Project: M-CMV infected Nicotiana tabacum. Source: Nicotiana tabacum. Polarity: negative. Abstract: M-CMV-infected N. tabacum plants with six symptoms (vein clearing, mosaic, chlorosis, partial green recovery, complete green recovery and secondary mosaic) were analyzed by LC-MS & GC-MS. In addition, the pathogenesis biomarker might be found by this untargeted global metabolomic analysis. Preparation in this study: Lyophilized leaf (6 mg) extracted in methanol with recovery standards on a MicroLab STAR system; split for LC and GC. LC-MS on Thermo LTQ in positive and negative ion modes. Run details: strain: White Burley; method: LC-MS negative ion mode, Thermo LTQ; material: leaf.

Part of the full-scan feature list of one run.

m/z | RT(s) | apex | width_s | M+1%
817.3 | 280 | 5.3e2 | 3 | -
553.3 | 280 | 4.8e2 | 9 | -
492.5 | 280 | 4.8e2 | 5 | -
769.5 | 280 | 4.7e2 | 6 | -
409.5 | 280 | 4.6e2 | 7 | -
747.3 | 281 | 1.9e3 | 2 | 38
264.8 | 281 | 1.5e3 | 20 | -
335.0 | 281 | 1.1e3 | 8 | -
351.1 | 281 | 9.2e2 | 6 | -
577.3 | 281 | 6.8e2 | 4 | -
668.4 | 281 | 5.1e2 | 10 | -
699.0 | 281 | 2.2e3 | 2 | -
217.1 | 281 | 1.2e3 | 3 | -
597.5 | 281 | 1.0e3 | 6 | -
709.4 | 281 | 5.9e2 | 5 | -
463.2 | 281 | 4.6e2 | 14 | -
250.9 | 282 | 2.3e3 | 35 | -
665.5 | 282 | 1.1e3 | 4 | -
236.4 | 282 | 6.1e2 | 5 | -
364.9 | 282 | 5.5e2 | 4 | -
240.1 | 282 | 5.4e2 | 29 | -
275.1 | 282 | 4.9e2 | 9 | -
453.3 | 282 | 2.3e3 | 2 | 36
209.1 | 282 | 1.4e3 | 4 | -
357.5 | 282 | 6.5e2 | 5 | -
287.1 | 282 | 6.5e2 | 24 | -
178.2 | 282 | 6.1e2 | 5 | -
354.8 | 282 | 5.7e2 | 3 | -
384.7 | 282 | 5.3e2 | 7 | -
502.8 | 282 | 4.7e2 | 4 | -
378.7 | 283 | 7.7e2 | 3 | -
500.5 | 283 | 7.0e2 | 5 | -
598.6 | 283 | 6.0e2 | 15 | -
524.7 | 283 | 5.6e2 | 6 | -
774.4 | 283 | 5.5e2 | 8 | -
675.4 | 283 | 4.7e2 | 19 | -
590.4 | 283 | 4.5e2 | 13 | -
599.4 | 283 | 1.3e3 | 3 | -
499.3 | 283 | 1.2e3 | 5 | -
683.4 | 283 | 1.1e3 | 8 | -
484.5 | 283 | 6.3e2 | 14 | -
490.8 | 283 | 5.2e2 | 6 | -
565.4 | 283 | 4.6e2 | 11 | -
333.3 | 284 | 3.4e3 | 4 | 31
714.3 | 284 | 1.6e3 | 2 | -
206.4 | 284 | 1.0e3 | 6 | -
737.3 | 284 | 9.8e2 | 4 | -
417.2 | 284 | 8.3e2 | 12 | -
397.2 | 284 | 6.5e2 | 7 | -
418.1 | 284 | 5.9e2 | 8 | -
843.0 | 284 | 5.8e2 | 3 | -
373.5 | 284 | 5.5e2 | 4 | -
713.3 | 284 | 5.0e2 | 5 | -
671.2 | 284 | 1.3e3 | 2 | -
645.4 | 284 | 1.1e3 | 4 | -
86.3 | 284 | 8.3e2 | 10 | -
476.5 | 284 | 6.6e2 | 9 | -
270.3 | 285 | 2.1e3 | 2 | -
586.4 | 285 | 1.3e3 | 2 | -
567.4 | 285 | 1.2e3 | 4 | -
618.9 | 285 | 1.0e3 | 4 | -
736.6 | 285 | 8.7e2 | 2 | -
520.7 | 285 | 8.5e2 | 5 | -
652.5 | 285 | 7.6e2 | 3 | 58
568.4 | 285 | 7.4e2 | 5 | -
505.2 | 285 | 6.9e2 | 3 | -
262.3 | 285 | 5.9e2 | 7 | -
416.5 | 285 | 5.6e2 | 5 | -
588.0 | 285 | 4.2e3 | 2 | 27
356.1 | 285 | 1.4e3 | 2 | -
525.1 | 285 | 1.1e3 | 3 | -
647.4 | 285 | 7.3e2 | 4 | -
399.1 | 285 | 7.1e2 | 4 | -
635.2 | 285 | 6.5e2 | 3 | -
391.1 | 285 | 6.4e2 | 6 | -
632.0 | 285 | 5.9e2 | 3 | -
627.1 | 285 | 5.7e2 | 7 | -
642.8 | 285 | 5.3e2 | 5 | -
867.2 | 285 | 4.6e2 | 6 | -
611.5 | 285 | 4.6e2 | 7 | -
395.3 | 286 | 1.8e3 | 2 | -
265.4 | 286 | 7.1e2 | 4 | -
479.4 | 286 | 7.1e2 | 9 | -
719.3 | 286 | 6.4e2 | 8 | -
473.2 | 286 | 5.8e2 | 4 | -
446.7 | 286 | 5.6e2 | 4 | -
806.4 | 286 | 5.3e2 | 7 | -
692.5 | 286 | 4.7e2 | 7 | -
569.0 | 286 | 2.7e3 | 4 | 41
343.3 | 286 | 1.8e3 | 3 | 37
388.6 | 286 | 6.9e2 | 11 | -
648.9 | 286 | 6.2e2 | 10 | -
382.9 | 286 | 5.6e2 | 7 | -
733.5 | 286 | 4.8e2 | 9 | -
527.2 | 286 | 4.6e2 | 3 | -
643.4 | 287 | 8.3e2 | 5 | -
314.6 | 287 | 7.9e2 | 5 | -
649.5 | 287 | 5.4e2 | 5 | -
607.3 | 287 | 5.4e2 | 7 | -
266.6 | 287 | 4.9e2 | 4 | -
